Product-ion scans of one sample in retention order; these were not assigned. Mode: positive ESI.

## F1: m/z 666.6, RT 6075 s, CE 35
648.7;100
470.8;74
462.3;69
612.9;47
592.7;30
363.1;26
466.4;25
596.4;25
520.4;23
401.6;19
434.8;19
649.6;19
631.3;18
473.7;16
606.2;14
617.6;13
235.5;12
613.6;12

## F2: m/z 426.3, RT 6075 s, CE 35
408.2;100
395.3;21
385.2;11
149.1;9
273.2;8
197.1;7
164.8;7
398.2;6
270.4;6
391.4;6
373.4;6
191.2;6
426.7;5
183.5;5
161.1;5
366.0;5
225.2;4
315.2;4

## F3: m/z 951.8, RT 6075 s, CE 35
933.8;100
461.4;54
935.8;32
863.8;31
952.0;28
762.6;20

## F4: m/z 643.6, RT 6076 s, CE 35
627.0;100
523.3;67
419.4;26
557.2;18
303.4;17
383.4;16
559.4;15
546.5;15
492.3;15
244.3;15
369.9;14
472.3;14
469.6;13
507.4;13
555.7;13
474.7;10
269.0;10
429.3;8

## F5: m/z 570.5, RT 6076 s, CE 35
553.2;100
371.3;20
521.2;14
485.9;14
265.0;13
364.5;13
219.0;12
399.9;11
495.3;7
503.2;6
271.0;5
553.9;5
507.2;5
551.2;5
177.0;4
368.4;3
535.4;3

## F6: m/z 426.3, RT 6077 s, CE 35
408.2;100
377.4;37
391.3;25
308.4;25
242.4;18
407.5;17
409.3;17
385.5;14
355.3;14
239.0;14
319.5;14
369.4;13
136.7;12
165.3;11
245.2;11
362.6;11
141.3;10
395.3;10

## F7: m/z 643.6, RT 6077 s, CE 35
433.9;100
414.4;50
643.5;47
550.7;39
584.5;33
625.6;33
532.4;31
488.4;30
275.2;20
612.3;17
472.5;16
376.2;12
372.2;11

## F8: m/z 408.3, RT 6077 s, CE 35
377.2;100
391.1;43
359.1;42
390.3;34
318.2;32
348.3;31
233.1;29
143.0;29
332.2;25
135.2;23
199.3;22
225.4;19
132.8;16
373.0;12
293.2;12
195.1;8
296.2;7
123.0;5

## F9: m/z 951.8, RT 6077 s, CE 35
936.0;100
952.0;20
881.0;14
777.9;6
895.6;5
431.5;5
810.7;4
347.0;3

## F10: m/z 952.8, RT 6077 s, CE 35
937.1;100
935.3;89
701.6;33
936.0;24
922.3;18
683.1;17
507.7;15
898.9;15
431.6;15
477.3;11
529.2;11
593.1;9
371.2;8
681.8;8
831.3;7
769.4;5
902.6;5

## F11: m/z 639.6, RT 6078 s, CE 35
389.4;100
371.2;84
621.5;50
407.2;34
611.7;34
583.1;15
205.0;8
598.6;7
369.3;7
622.2;5
495.3;5

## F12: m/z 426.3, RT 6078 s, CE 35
355.2;100
182.0;87
408.3;71
370.5;59
372.6;56
257.0;45
339.7;44
181.4;40
401.8;36
332.4;34
341.1;29
409.3;27
357.0;23
330.2;17
398.3;17
329.2;16
270.6;9

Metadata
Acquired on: LTQ-FT (Thermo Fisher Scientific)
Sample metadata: blank or medium control
Title: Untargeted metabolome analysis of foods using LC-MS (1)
